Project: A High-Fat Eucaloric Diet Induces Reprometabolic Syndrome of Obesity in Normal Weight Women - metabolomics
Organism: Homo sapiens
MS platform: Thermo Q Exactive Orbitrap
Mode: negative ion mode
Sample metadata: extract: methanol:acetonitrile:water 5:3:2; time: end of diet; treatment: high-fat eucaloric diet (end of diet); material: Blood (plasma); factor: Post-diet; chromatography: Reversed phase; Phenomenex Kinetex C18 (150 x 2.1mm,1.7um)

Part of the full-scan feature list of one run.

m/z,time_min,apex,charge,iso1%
318.122,2.80,6.2e4,-,-
256.120,2.80,6.0e4,-,-
696.470,2.80,5.2e4,-,-
175.081,2.81,8.6e4,-,-
144.019,2.81,8.2e4,-,-
108.046,2.81,7.9e4,-,-
84.021,2.81,7.7e4,-,-
135.075,2.81,7.3e4,-,-
164.093,2.81,6.5e4,-,-
66.016,2.81,5.8e4,-,-
211.081,2.82,7.3e4,-,-
115.075,2.82,5.3e4,-,-
119.035,2.82,2.8e5,-,-
401.291,2.84,6.3e4,-,-
211.099,2.85,7.4e4,-,-
127.050,2.85,1.8e5,-,-
161.913,2.85,1.4e5,-,-
521.391,2.85,1.1e5,-,-
688.582,2.85,8.5e4,-,-
117.027,2.85,7.7e4,-,-
241.121,2.86,3.5e5,-,-
135.055,2.86,3.4e5,-,-
164.082,2.86,3.3e5,-,-
228.089,2.86,3.3e5,-,-
202.109,2.86,3.2e5,-,-
203.093,2.86,3.2e5,-,-
117.045,2.86,3.1e5,-,-
218.104,2.86,2.9e5,-,-
189.089,2.86,2.7e5,-,-
166.061,2.86,2.5e5,-,-
123.066,2.86,2.5e5,-,-
137.082,2.86,2.4e5,-,-
292.132,2.86,2.4e5,-,-
268.132,2.86,2.4e5,-,-
93.044,2.86,2.2e5,-,-
176.082,2.86,2.1e5,-,-
131.060,2.86,2.1e5,-,-
129.045,2.86,2.0e5,-,-
160.087,2.86,1.9e5,-,-
242.105,2.86,1.9e5,-,-
92.032,2.86,1.7e5,-,-
179.093,2.86,1.7e5,-,-
238.110,2.86,1.7e5,-,-
231.100,2.86,1.6e5,-,-
125.054,2.86,1.6e5,-,-
152.082,2.86,1.5e5,-,-
269.116,2.86,1.5e5,-,-
217.120,2.86,1.5e5,-,-
245.116,2.86,1.4e5,-,-
147.055,2.86,1.4e5,-,-
284.127,2.86,1.3e5,-,-
256.095,2.86,1.1e5,-,-
217.109,2.86,1.1e5,-,-
346.154,2.86,1.1e5,-,-
273.111,2.86,1.1e5,-,-
294.111,2.86,1.1e5,-,-
231.089,2.86,1.1e5,-,-
320.138,2.86,1.1e5,-,-
306.122,2.86,1.1e5,-,-
189.097,2.86,1.1e5,-,-
113.071,2.86,1.0e5,-,-
295.143,2.86,1.0e5,-,-
176.065,2.86,1.0e5,-,-
228.125,2.86,1.0e5,-,-
244.120,2.86,1.0e5,-,-
188.082,2.86,1.0e5,-,-
281.116,2.86,1.0e5,-,-
238.093,2.86,9.6e4,-,-
271.132,2.86,9.4e4,-,-
303.112,2.86,9.4e4,-,-
234.100,2.86,9.3e4,-,-
149.071,2.86,9.3e4,-,-
209.083,2.86,9.2e4,-,-
186.067,2.86,9.1e4,-,-
209.058,2.86,8.3e4,-,-
205.966,2.86,8.0e4,-,-
224.069,2.86,7.9e4,-,-
262.085,2.86,7.1e4,-,-
204.077,2.86,7.0e4,-,-
167.057,2.86,6.9e4,-,-
190.081,2.86,6.9e4,-,-
145.039,2.86,6.8e4,-,-
112.998,2.86,6.6e4,-,-
133.014,2.86,6.5e4,-,-
657.335,2.86,1.2e5,-,-
810.509,2.86,5.4e4,-,-
106.036,2.87,3.0e5,-,-
116.923,2.87,2.1e5,-,-
220.084,2.87,8.9e4,-,-
229.073,2.87,7.2e4,-,-
254.105,2.87,7.2e4,-,-
612.332,2.88,5.6e4,-,-
73.028,2.88,5.4e4,-,-
100.003,2.88,7.6e4,-,-
447.349,2.89,1.1e5,-,-
112.039,2.89,6.8e4,-,-
106.047,2.89,5.9e4,-,-
891.468,2.90,8.1e4,-,-
536.381,2.90,5.5e4,-,-
111.055,2.90,1.7e5,-,-
